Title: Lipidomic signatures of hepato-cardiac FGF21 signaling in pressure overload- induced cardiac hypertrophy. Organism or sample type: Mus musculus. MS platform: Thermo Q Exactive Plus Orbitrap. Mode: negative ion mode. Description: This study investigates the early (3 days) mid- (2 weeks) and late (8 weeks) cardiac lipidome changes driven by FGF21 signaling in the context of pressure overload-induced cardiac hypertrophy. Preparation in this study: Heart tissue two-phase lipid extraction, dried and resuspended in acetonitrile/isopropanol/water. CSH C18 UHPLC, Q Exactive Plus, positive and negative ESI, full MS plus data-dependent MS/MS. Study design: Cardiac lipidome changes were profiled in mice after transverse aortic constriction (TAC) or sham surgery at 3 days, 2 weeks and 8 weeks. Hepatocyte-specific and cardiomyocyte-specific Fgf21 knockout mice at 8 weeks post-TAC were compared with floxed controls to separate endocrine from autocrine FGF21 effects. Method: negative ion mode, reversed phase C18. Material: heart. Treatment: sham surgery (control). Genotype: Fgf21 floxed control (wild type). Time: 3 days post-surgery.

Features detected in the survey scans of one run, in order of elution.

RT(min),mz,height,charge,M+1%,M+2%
3.86,273.017,9.8e4,-,-,-
3.86,428.188,9.5e4,-,-,-
3.87,224.998,6.6e4,-,-,-
3.87,413.197,6.2e4,-,-,-
3.88,337.030,7.6e4,-,-,-
3.88,321.018,6.8e4,-,-,-
3.88,349.014,6.6e4,-,-,-
3.91,409.206,1.7e5,-,-,-
3.91,822.531,6.4e4,-,-,-
3.93,870.531,3.3e5,1,56,17
3.93,855.504,9.5e4,1,47,-
3.93,212.997,7.3e4,-,-,-
3.94,806.536,7.2e4,1,50,-
3.94,633.438,6.5e4,-,-,-
3.99,220.887,1.9e5,-,-,-
4.02,762.509,8.1e4,1,57,-
4.03,688.436,7.6e4,1,62,-
4.07,638.441,7.5e4,1,42,-
4.08,197.856,8.9e4,-,-,-
4.10,662.465,9.7e4,1,37,-
4.12,299.777,6.2e4,-,-,-
4.13,793.504,2.5e5,1,47,13
4.13,300.785,8.6e4,1,34,-
4.14,782.478,3.1e5,1,49,11
4.16,867.520,1.8e5,1,58,17
4.17,843.519,1.6e5,1,54,17
4.17,222.884,9.8e4,-,-,-
4.18,854.499,1.4e5,-,-,-
4.22,819.520,2.2e5,1,46,17
4.23,905.520,9.9e4,1,57,-
4.23,764.467,7.1e4,1,58,-
4.23,767.488,7.1e4,-,-,-
4.24,259.904,6.9e4,-,-,-
4.30,242.906,8.4e4,-,-,-
4.31,277.875,1.1e5,-,-,-
4.31,212.997,6.8e4,-,-,-
4.32,200.851,1.6e5,-,-,-
4.32,243.899,9.8e4,-,-,-
4.33,217.878,9.6e4,-,-,-
4.34,822.531,2.2e5,1,51,18
4.34,244.897,9.1e4,-,-,-
4.34,778.504,7.5e4,1,46,-
4.40,830.499,1.4e5,1,70,38
4.44,894.589,1.6e5,1,46,20
4.46,910.584,1.0e5,1,47,-
4.46,892.573,7.7e4,1,54,-
4.48,855.504,1.7e5,-,-,-
4.49,869.536,6.6e4,1,54,-
4.50,690.451,9.2e4,1,44,-
4.50,212.997,7.3e4,-,-,-
4.51,793.504,6.5e4,1,54,-
4.51,1020.477,6.2e4,-,-,-
4.52,817.504,1.5e5,1,43,-
4.52,1021.476,1.3e5,1,78,28
4.52,856.512,9.5e4,-,-,-
4.52,446.804,8.2e4,-,-,-
4.55,287.904,2.5e5,-,-,-
4.55,229.861,1.4e5,-,-,-
4.55,216.846,9.1e4,-,-,-
4.55,795.520,8.6e4,-,-,-
4.55,758.478,8.1e4,1,54,-
4.55,230.988,6.2e4,-,-,-
4.56,183.916,6.7e4,-,-,-
4.56,212.997,6.6e4,-,-,-
4.57,821.591,1.1e5,1,50,-
4.58,717.472,9.8e4,-,-,-
4.59,219.832,1.6e5,-,-,-
4.59,882.551,9.9e4,1,48,-
4.60,772.515,8.7e4,1,59,-
4.62,187.106,9.4e4,-,-,-
4.62,806.500,7.2e4,1,51,-
4.66,806.536,2.5e5,-,-,-
4.68,402.882,1.1e5,-,-,-
4.68,761.546,6.3e4,-,-,-
4.69,652.457,3.1e5,1,41,-
4.70,804.520,1.6e5,1,57,-
4.70,807.539,1.3e5,1,40,-
4.70,840.541,7.4e4,-,-,-
4.72,283.782,1.1e5,-,-,-
4.72,832.515,9.3e4,1,39,-
4.72,399.887,6.4e4,-,-,-
4.73,245.004,6.5e4,-,-,-
4.74,743.488,1.2e5,-,-,-
4.77,212.997,8.1e4,-,-,-
4.77,245.004,7.6e4,-,-,-
4.78,332.827,2.7e5,-,-,-
4.78,1071.492,1.2e5,1,61,-
4.78,356.999,1.1e5,-,-,-
4.78,884.419,9.0e4,1,58,-
4.78,358.848,8.1e4,-,-,-
4.78,413.006,7.9e4,-,-,-
4.78,304.832,6.4e4,-,-,-
4.79,933.423,2.6e5,1,53,19
4.79,359.846,1.3e5,-,-,-
4.79,322.798,1.0e5,-,-,-
4.79,319.003,1.0e5,-,-,-
4.79,932.425,9.9e4,-,-,-
4.79,1070.492,7.5e4,-,-,-
4.79,298.866,7.0e4,-,-,-
4.79,944.440,6.8e4,-,-,-
4.79,413.026,6.7e4,-,-,-
4.79,297.163,6.4e4,-,-,-
4.80,301.956,1.7e5,-,-,-
4.80,860.546,1.6e5,1,60,-
4.80,180.988,9.7e4,-,-,-
4.80,367.004,8.3e4,-,-,-
4.80,334.824,7.7e4,-,-,-
4.80,541.031,7.6e4,-,-,-
4.80,210.916,7.5e4,-,-,-
4.80,505.012,7.4e4,-,-,-
4.81,938.593,9.5e4,1,65,-
4.81,762.509,8.2e4,-,-,-
4.81,431.033,7.2e4,-,-,-
4.81,607.023,7.0e4,-,-,-
4.81,289.012,6.5e4,-,-,-
4.82,267.006,8.5e4,-,-,-
4.82,255.006,6.6e4,-,-,-
4.83,349.817,9.8e4,-,-,-
4.84,899.565,2.3e5,1,39,-
4.84,183.855,7.6e4,-,-,-
4.84,307.002,7.0e4,-,-,-
4.85,997.476,8.8e4,-,-,-
4.86,734.478,6.9e4,-,-,-
4.86,589.032,6.5e4,-,-,-
4.86,427.021,6.3e4,-,-,-
4.87,324.795,6.5e4,-,-,-
4.87,227.907,6.5e4,-,-,-
4.88,409.312,1.7e5,1,28,-
4.88,423.008,9.4e4,-,-,-
4.88,212.997,9.1e4,-,-,-
4.88,243.899,6.6e4,-,-,-
4.88,451.003,6.3e4,-,-,-
4.90,874.562,3.3e5,1,61,18
4.90,834.531,2.1e5,1,54,-
4.90,230.988,1.0e5,-,-,-
4.90,243.914,7.5e4,-,-,-
4.91,377.025,6.2e4,-,-,-
4.91,197.856,6.2e4,-,-,-
4.92,222.884,1.1e5,-,-,-
4.92,972.461,7.0e4,-,-,-
4.93,245.004,7.5e4,-,-,-
4.94,936.509,6.3e4,1,58,-
4.95,971.460,1.3e5,-,-,-
4.95,744.492,6.3e4,-,-,-
4.97,795.520,8.8e4,-,-,-
4.97,401.043,6.5e4,-,-,-
4.98,205.009,8.7e4,-,-,-
4.99,984.443,7.2e4,-,-,-
4.99,722.499,6.4e4,-,-,-
5.00,856.551,1.8e5,1,57,-
5.00,281.006,6.5e4,-,-,-
5.01,373.011,1.4e5,-,-,-
5.01,973.476,1.2e5,1,60,-
5.01,245.004,8.9e4,-,-,-
5.02,271.001,7.7e4,-,-,-
5.02,284.997,7.5e4,-,-,-
5.02,972.478,7.3e4,-,-,-
5.02,359.014,6.5e4,-,-,-
5.05,190.993,6.6e4,-,-,-
5.06,810.531,7.0e4,-,-,-
5.06,320.998,6.8e4,-,-,-
5.06,244.985,6.5e4,-,-,-
5.07,308.998,9.8e4,-,-,-
5.07,356.908,6.9e4,-,-,-
5.07,495.029,6.8e4,-,-,-
5.08,230.988,9.0e4,-,-,-
5.08,821.536,7.4e4,-,-,-
5.08,525.019,6.5e4,-,-,-
5.09,804.499,1.1e5,-,-,-
5.09,212.997,1.1e5,-,-,-
5.09,249.978,6.8e4,-,-,-
5.10,772.494,1.6e5,1,54,-
5.10,226.994,1.5e5,-,-,-
5.10,749.546,1.2e5,1,46,-
5.10,1047.492,7.9e4,1,77,-
5.10,449.024,7.0e4,-,-,-
5.10,820.515,6.6e4,-,-,-
5.11,343.853,1.1e5,-,-,-
5.12,805.502,7.5e4,-,-,-
5.12,173.002,6.2e4,-,-,-
5.13,433.049,6.8e4,-,-,-
5.14,716.467,9.4e4,-,-,-
5.14,788.525,8.4e4,-,-,-
5.14,207.004,7.6e4,-,-,-
5.14,331.829,7.4e4,-,-,-
5.14,392.839,6.5e4,-,-,-
5.15,860.546,2.7e5,1,49,-
5.15,778.504,7.0e4,-,-,-
5.16,220.887,1.7e5,-,-,-
5.16,222.884,1.3e5,-,-,-
5.16,230.988,7.4e4,-,-,-
5.16,336.994,6.7e4,-,-,-
5.18,858.567,1.1e5,1,62,-
5.18,415.002,6.7e4,-,-,-
5.19,997.476,1.6e5,-,-,-
5.19,218.988,1.3e5,-,-,-
5.19,314.861,1.1e5,-,-,-
5.19,341.858,2.9e5,-,-,-
5.19,746.478,6.4e4,-,-,-
5.20,786.510,2.2e5,1,46,-
